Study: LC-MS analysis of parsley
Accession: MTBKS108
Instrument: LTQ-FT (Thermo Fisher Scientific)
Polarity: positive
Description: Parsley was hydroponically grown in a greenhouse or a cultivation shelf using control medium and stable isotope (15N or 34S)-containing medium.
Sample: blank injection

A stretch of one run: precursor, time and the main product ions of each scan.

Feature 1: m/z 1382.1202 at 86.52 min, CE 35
723.6672;29.3
781.5768;100.0
839.6569;29.9
1011.9059;35.8
1037.8730;39.7
1054.8079;44.5
1069.5481;16.6
1165.4080;12.3
1310.2219;43.0
1325.8535;23.2

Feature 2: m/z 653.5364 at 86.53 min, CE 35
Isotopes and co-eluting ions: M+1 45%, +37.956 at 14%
403.3040;4.1
607.5992;3.6
634.9109;13.6
635.6379;100.0

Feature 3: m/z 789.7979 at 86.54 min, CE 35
277.1576;11.6
323.0681;4.9
339.2624;7.2
374.3058;3.7
395.3044;4.1
522.7191;6.2
526.4551;8.2
533.4197;6.4
568.3607;3.7
583.3955;5.2
586.3098;10.9
588.6633;4.2
592.4597;5.2
643.4966;7.8
677.6346;12.0
701.2092;8.6
709.1943;12.6
725.4238;5.9
728.4468;5.5
730.9173;4.8
735.2973;3.9
745.4585;31.8
751.6641;4.3
753.5441;16.1
758.7527;19.4
771.2757;100.0
772.6342;9.6
780.5252;5.6

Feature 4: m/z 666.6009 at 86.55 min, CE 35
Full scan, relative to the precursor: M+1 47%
252.1646;11.0
288.1216;16.9
335.1534;10.4
353.1212;10.0
384.4183;16.1
426.0848;13.0
456.9556;12.4
460.5239;16.1
478.2274;15.4
484.3159;14.3
492.2871;13.9
505.0424;23.0
507.6880;10.1
560.7838;10.9
567.2382;18.3
580.3875;10.7
582.9808;27.1
584.4964;10.9
593.4557;10.1
605.1774;35.2
608.3166;11.7
617.6734;14.5
620.3360;18.0
625.5876;15.9
630.2943;22.4
648.0298;100.0
648.9379;82.2
649.7736;22.1

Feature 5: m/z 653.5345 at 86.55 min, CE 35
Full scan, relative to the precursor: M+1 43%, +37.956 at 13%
323.3138;4.6
443.4883;4.1
611.8317;4.1
634.6480;15.5
635.6522;100.0

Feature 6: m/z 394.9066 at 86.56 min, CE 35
243.0947;3.0
303.3672;3.1
307.0930;3.5
323.2869;3.4
335.2063;3.0
337.3851;3.2
341.3399;6.2
348.3235;100.0
349.3106;23.7
351.2977;3.2
353.3050;4.6
366.3367;3.3
376.3928;28.2
377.3713;55.3

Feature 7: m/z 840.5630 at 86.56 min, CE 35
277.2209;9.7
308.9173;4.7
353.1626;5.4
364.7550;3.5
440.9880;3.9
448.3087;3.3
496.4793;3.3
497.5601;4.4
559.4671;5.5
625.7754;3.0
663.6167;3.4
711.2876;5.8
731.6827;4.2
776.3858;3.2
804.6133;6.2
821.8829;12.5
823.1989;100.0
824.0151;4.0
826.8735;3.5
836.4966;4.9

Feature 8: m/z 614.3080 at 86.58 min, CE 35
243.2736;13.2
267.0356;10.2
297.0081;12.1
299.2386;14.9
307.2996;24.4
309.1639;9.2
337.2172;9.6
346.3526;11.9
379.3756;12.3
421.4031;12.3
487.5477;16.9
499.5938;11.5
509.7789;10.9
511.4690;17.4
516.3950;9.0
521.0522;29.2
553.5277;11.9
554.9366;33.5
567.4389;53.0
568.7484;24.4
572.1843;9.3
579.4434;16.5
582.7316;20.4
590.4922;16.4
593.0532;8.9
595.4241;100.0
596.5554;66.1
597.6343;20.9

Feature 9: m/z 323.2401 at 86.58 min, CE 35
212.0986;3.8
268.1797;100.0

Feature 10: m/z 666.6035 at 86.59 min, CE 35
271.1965;13.2
311.1146;7.0
312.1832;9.4
335.2677;6.2
343.2101;9.6
361.4203;8.2
368.4227;9.0
395.6680;8.2
413.1004;15.8
423.4648;6.5
455.0812;15.6
492.7257;14.5
526.4782;7.0
527.4936;8.8
539.4907;7.3
560.5228;6.6
566.5440;10.1
578.4877;7.0
579.5408;6.9
585.4049;6.6
589.8088;7.7
596.6026;6.2
610.6171;8.2
640.8859;11.2
648.4406;100.0
649.6167;45.4
658.0027;15.5
664.9191;9.1

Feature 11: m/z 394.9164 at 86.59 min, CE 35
302.2849;12.0
307.3546;3.5
335.3888;5.1
341.3299;7.1
348.3040;100.0
349.3921;28.3
359.7498;3.8
376.1345;11.4
377.3005;73.5

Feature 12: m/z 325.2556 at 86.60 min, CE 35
109.0999;3.4
121.0862;3.9
142.9630;3.6
157.0183;5.7
168.9676;3.7
171.0959;5.6
213.1850;3.4
225.0971;3.9
237.2295;3.0
247.2557;11.9
267.2036;3.0
268.2130;35.2
269.2552;100.0
279.1989;3.3
307.2463;47.2
